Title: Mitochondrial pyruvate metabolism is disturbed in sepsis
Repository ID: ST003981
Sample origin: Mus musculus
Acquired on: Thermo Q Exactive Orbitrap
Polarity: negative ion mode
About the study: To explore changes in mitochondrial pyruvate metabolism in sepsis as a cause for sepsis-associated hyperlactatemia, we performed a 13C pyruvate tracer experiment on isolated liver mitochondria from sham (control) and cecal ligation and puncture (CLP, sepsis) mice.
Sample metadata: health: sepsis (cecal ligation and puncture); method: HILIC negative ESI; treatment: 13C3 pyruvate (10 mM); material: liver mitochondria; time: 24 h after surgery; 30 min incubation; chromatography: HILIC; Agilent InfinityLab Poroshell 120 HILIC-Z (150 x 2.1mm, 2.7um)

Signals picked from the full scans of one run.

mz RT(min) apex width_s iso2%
281.113 6.21 1.5e6 15 -
156.103 6.23 4.8e6 176 -
217.119 6.23 3.0e6 14 -
258.145 6.23 1.1e6 14 -
141.017 6.27 1.4e7 6 -
158.119 6.31 7.0e6 10 -
275.084 6.31 8.4e5 19 -
193.082 6.35 1.0e7 19 -
310.019 6.35 5.9e5 23 -
315.166 6.38 6.6e5 7 -
213.124 6.40 7.7e5 31 -
141.017 6.41 1.6e7 9 -
155.002 6.42 5.5e6 7 -
116.929 6.43 1.5e7 9 -
177.968 6.43 2.0e6 114 -
174.955 6.43 9.2e5 116 -
202.987 6.43 7.6e5 54 -
222.955 6.44 5.6e5 104 -
155.002 6.45 5.7e6 4 -
221.957 6.50 2.5e6 115 -
353.941 6.50 5.5e5 28 -
220.960 6.51 1.6e6 108 -
160.062 6.54 1.1e6 6 -
161.046 6.55 5.4e6 20 -
113.024 6.56 2.5e6 75 -
155.002 6.57 5.9e6 16 -
244.129 6.58 1.9e6 12 -
208.064 6.61 8.5e6 66 -
99.009 6.61 1.2e6 62 -
116.929 6.62 1.6e7 8 -
132.067 6.62 5.4e5 194 -
141.017 6.63 1.5e7 2 -
148.053 6.63 1.8e6 5 -
203.067 6.63 7.4e5 19 -
146.046 6.65 1.5e7 3 -
215.140 6.66 4.8e6 22 -
217.082 6.66 2.3e6 8 -
157.091 6.69 1.1e7 7 -
156.085 6.70 1.4e6 7 -
112.098 6.70 7.7e5 7 -
151.063 6.71 4.3e6 5 -
149.056 6.71 4.1e6 6 -
150.059 6.71 3.9e6 6 -
261.986 6.71 1.7e6 8 22
315.080 6.71 8.1e5 5 -
134.895 6.71 6.4e5 6 -
103.059 6.71 6.3e5 6 -
128.035 6.72 5.8e6 8 18
102.056 6.72 3.6e6 7 -
262.984 6.72 2.2e6 9 20
168.028 6.74 2.3e6 9 19
228.048 6.74 1.3e6 9 -
263.981 6.74 5.8e5 9 -
219.062 6.75 5.9e5 8 -
383.113 6.80 6.3e5 12 -
371.192 6.81 1.0e6 8 -
155.002 6.82 5.9e6 4 -
333.057 6.83 1.4e7 7 2
161.046 6.83 5.5e6 10 -
210.999 6.89 6.8e5 374 -
203.067 6.90 6.6e5 9 -
132.030 6.91 6.7e6 17 -
278.113 6.91 5.6e5 12 -
189.052 6.96 7.5e5 9 -
171.041 6.97 1.7e6 10 -
211.033 6.98 6.1e5 9 -
280.175 7.02 6.1e5 168 -
248.968 7.04 6.2e5 22 -
258.037 7.04 5.5e5 11 -
154.012 7.05 5.8e5 17 -
260.088 7.08 1.5e6 14 -
113.024 7.11 2.2e6 3 -
233.077 7.11 6.0e5 30 -
98.061 7.14 5.8e5 176 -
302.962 7.16 8.3e5 91 -
113.024 7.24 2.3e6 6 -
184.896 7.26 8.0e5 110 -
193.035 7.27 4.5e6 19 -
161.046 7.32 6.7e6 42 -
140.986 7.32 6.5e5 94 -
303.960 7.36 1.4e6 94 -
353.941 7.37 6.3e5 91 -
113.024 7.40 2.1e6 5 -
113.024 7.46 2.4e6 104 -
221.093 7.46 7.4e5 19 -
262.165 7.48 1.0e6 189 -
101.024 7.54 4.7e6 115 -
75.009 7.54 3.6e6 78 -
316.120 7.54 6.9e5 112 -
115.921 7.55 6.0e6 76 -
271.939 7.55 4.8e6 116 -
87.045 7.55 3.4e6 268 -
251.103 7.55 3.2e6 16 -
140.108 7.55 2.9e6 213 -
247.093 7.55 5.2e5 32 -
207.952 7.56 6.8e5 148 -
155.002 7.57 9.2e6 48 -
290.952 7.65 8.3e5 114 -
141.015 7.65 6.8e5 3 -
279.134 7.66 8.9e5 23 -
